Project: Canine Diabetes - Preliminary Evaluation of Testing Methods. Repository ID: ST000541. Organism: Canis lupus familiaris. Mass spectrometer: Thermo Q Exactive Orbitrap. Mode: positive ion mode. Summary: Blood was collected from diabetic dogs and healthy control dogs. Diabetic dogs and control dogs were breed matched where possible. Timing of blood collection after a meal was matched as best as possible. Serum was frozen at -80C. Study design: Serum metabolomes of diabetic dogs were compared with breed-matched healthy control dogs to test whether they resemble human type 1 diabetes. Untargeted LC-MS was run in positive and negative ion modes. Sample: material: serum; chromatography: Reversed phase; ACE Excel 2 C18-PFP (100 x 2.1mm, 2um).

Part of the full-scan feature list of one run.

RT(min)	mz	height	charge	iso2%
0.71	366.9123	5.2e5	-	-
0.71	250.9957	5.0e5	-	-
0.71	429.0615	4.2e5	-	-
0.71	371.1022	4.1e5	-	-
0.71	408.0063	4.0e5	-	-
0.71	316.9848	3.7e5	-	-
0.71	499.0327	3.0e5	-	-
0.71	124.8972	2.5e5	-	-
0.72	244.0786	9.7e5	-	-
0.72	172.0572	5.2e5	-	-
0.72	316.0544	3.2e5	-	-
0.72	262.0879	2.2e5	-	-
0.72	199.1686	2.0e5	-	-
0.72	202.7469	1.7e5	-	-
0.72	271.0776	5.8e5	-	-
0.72	128.0177	3.9e5	-	-
0.72	109.1010	2.8e5	-	-
0.72	337.1084	2.6e5	-	-
0.72	355.1532	2.3e5	-	-
0.72	359.0904	2.2e5	-	-
0.72	115.0753	1.2e6	-	-
0.72	99.0440	1.1e6	1	-
0.72	265.0683	8.6e5	-	-
0.72	114.5622	8.3e5	-	-
0.72	203.3543	3.0e5	-	-
0.72	139.1113	3.0e5	-	-
0.72	225.1209	2.6e5	-	-
0.72	349.1211	6.0e5	-	-
0.72	91.0389	3.0e5	-	-
0.72	109.0758	2.9e5	-	-
0.72	153.1271	2.3e5	-	-
0.73	115.0388	7.1e5	-	-
0.73	164.0627	4.1e5	-	-
0.73	224.1126	3.8e5	-	-
0.73	221.0632	3.7e5	-	-
0.73	167.0213	3.7e5	-	-
0.73	222.0968	2.9e5	-	-
0.73	81.0443	2.9e5	-	-
0.73	290.5774	2.2e5	-	-
0.73	290.0745	1.3e6	-	-
0.73	342.1382	1.3e6	-	-
0.73	101.0708	1.1e6	-	-
0.73	247.0594	6.1e5	-	-
0.73	125.0959	4.8e5	-	-
0.73	183.0856	3.8e5	-	-
0.73	360.1489	3.6e5	-	-
0.73	186.0748	3.5e5	-	-
0.73	155.1061	3.5e5	-	-
0.73	81.0335	3.5e5	-	-
0.73	88.0392	3.4e5	-	-
0.73	380.1067	3.3e5	-	-
0.73	119.0814	3.1e5	-	-
0.73	210.0864	2.8e5	-	-
0.73	131.0470	2.5e5	-	-
0.73	365.1053	2.0e5	-	-
0.73	141.1273	2.0e5	-	-
0.73	134.0448	1.9e5	-	-
0.73	413.0833	1.9e5	-	-
0.74	168.0650	5.3e5	-	-
0.74	357.1060	4.7e5	-	-
0.74	289.0909	4.2e5	-	-
0.74	409.1113	2.2e5	-	-
0.74	162.0756	2.2e5	-	-
0.74	390.1044	1.3e6	-	-
0.74	157.1698	9.9e5	-	-
0.74	133.0684	3.9e5	-	-
0.74	343.1225	3.9e5	-	-
0.74	125.0595	3.0e5	-	-
0.74	407.0735	3.0e5	-	-
0.74	298.0609	2.6e5	-	-
0.74	451.0290	1.8e5	-	-
0.74	135.0648	1.8e5	-	-
0.74	294.0018	1.7e5	-	-
0.74	73.0283	1.6e5	-	-
0.74	154.0475	6.2e5	-	-
0.74	179.0546	2.1e5	-	-
0.74	247.0417	2.0e5	-	-
0.75	229.0489	5.0e5	-	-
0.75	263.0724	4.6e5	-	-
0.75	300.1285	2.3e5	-	-
0.75	129.0657	2.1e5	-	-
0.75	332.1443	1.9e5	-	-
0.75	153.0755	1.8e5	-	-
0.75	263.0852	3.9e5	-	-
0.75	116.0526	2.2e5	-	-
0.75	233.0622	2.0e5	-	-
0.75	125.0233	1.9e5	-	-
0.75	105.0546	1.9e5	-	-
0.75	133.0495	1.8e5	-	-
0.75	170.0419	4.3e5	-	-
0.75	177.1230	4.2e5	-	-
0.75	121.5699	2.1e5	-	-
0.75	207.1328	2.1e5	-	-
0.75	123.0438	2.1e5	-	-
0.75	252.1079	1.8e5	-	-
0.76	240.1311	8.7e5	-	-
0.76	212.1024	3.1e5	-	-
0.76	296.0654	2.7e5	-	-
0.76	445.0854	2.6e5	-	-
0.76	154.1338	2.6e5	-	-
0.76	468.1406	2.2e5	-	-
0.76	376.0836	2.1e5	-	-
0.76	334.1036	2.0e5	-	-
0.76	238.1177	1.6e5	-	-
0.76	263.1107	1.2e6	1	-
0.76	122.0689	8.6e5	-	-
0.76	120.1017	8.4e5	-	-
0.76	309.1282	5.7e5	-	-
0.76	83.0215	4.9e5	-	-
0.76	178.1071	4.9e5	-	-
0.76	233.1489	3.6e5	-	-
0.76	303.0846	2.9e5	-	-
0.76	100.0755	2.2e5	-	-
0.76	124.0366	1.7e5	-	-
0.76	186.1237	1.6e5	-	-
0.76	302.1337	8.5e5	1	-
0.76	353.0801	8.3e5	-	-
0.76	220.1054	4.6e5	-	-
0.76	102.0661	2.3e5	-	-
0.76	368.0973	1.9e5	-	-
0.76	210.9673	1.6e5	-	-
0.77	363.1299	3.8e5	-	-
0.77	289.1498	3.5e5	-	-
0.77	331.0967	2.5e5	-	-
0.77	358.2073	6.5e5	-	-
0.77	265.0223	4.3e5	-	-
0.77	373.1794	3.8e5	-	-
0.77	325.0550	1.7e5	-	-
0.77	305.1132	1.1e6	-	-
0.77	315.1629	9.8e5	-	-
0.77	164.1279	8.1e5	-	-
0.77	210.0165	4.7e5	-	-
0.77	86.0600	2.7e5	-	-
0.77	217.1291	2.2e5	-	-
0.77	114.0911	1.9e5	-	-
0.78	255.1068	4.7e5	-	-
0.78	74.0233	2.6e5	-	-
0.78	172.9559	2.3e5	-	-
0.78	99.0803	1.9e5	-	-
0.78	149.0265	9.0e5	-	-
0.78	273.1197	3.8e5	-	-
0.78	281.2058	3.7e5	-	-
0.78	143.0702	3.6e5	-	-
0.78	114.0548	3.5e5	-	-
0.78	201.9833	3.2e5	-	-
0.78	357.0694	2.7e5	-	-
0.78	171.1013	2.3e5	-	-
0.78	70.0649	2.0e5	-	-
0.78	171.1486	1.7e5	-	-
0.78	119.0337	9.5e5	-	-
0.78	220.0663	4.9e5	-	-
0.78	177.0994	3.4e5	-	-
0.78	180.0434	2.8e5	-	-
0.78	296.0461	2.0e5	-	-
0.79	113.0709	5.2e5	-	-
0.79	259.0253	2.6e5	-	-
0.79	185.1532	2.5e5	-	-
0.79	208.0813	2.2e5	-	-
0.79	103.0500	2.0e5	-	-
0.79	83.0491	1.9e5	-	-
0.79	269.0532	5.0e5	-	-
0.79	182.9503	3.1e5	-	-
0.79	112.0282	1.3e6	-	-
0.79	90.5256	1.1e6	-	-
0.79	192.9789	3.9e5	-	-
0.79	238.9905	2.4e5	-	-
0.80	156.0358	6.2e5	-	-
0.80	95.5227	5.2e5	-	-
0.80	148.0961	4.2e5	-	-
0.80	107.0309	3.8e5	-	-
0.80	310.1124	4.3e5	-	-
0.80	132.1020	4.0e5	-	-
0.80	289.0448	3.8e5	-	-
0.80	145.0260	1.2e6	-	-
0.80	491.3039	6.2e5	-	-
0.80	160.0477	5.6e5	-	-
0.80	203.0146	4.9e5	-	-
0.80	469.3214	4.9e5	-	-
0.80	131.0560	4.4e5	-	-
0.81	257.0457	4.7e5	-	-
0.81	224.0476	2.1e5	-	-
0.81	73.0883	1.8e5	-	-
0.81	195.5988	4.7e5	-	-
0.81	105.1039	3.7e5	-	-
0.81	160.0963	3.1e5	-	-
0.81	137.5266	1.0e6	-	-
0.81	178.0244	6.0e5	-	-
0.81	156.0417	5.8e5	-	-
0.81	113.0321	5.0e5	-	-
0.81	202.0381	3.7e5	-	-
0.81	268.0563	2.9e5	-	-
0.81	222.0964	2.8e5	-	-
0.81	244.0782	2.3e5	-	-
0.81	284.1334	1.6e5	-	-
0.82	243.0033	7.4e5	-	-
0.82	173.0918	4.7e5	-	-
0.82	106.0499	3.7e5	-	-
0.82	105.0674	5.4e5	-	-
0.82	113.0233	4.5e5	-	-
0.82	189.0339	3.3e5	-	-
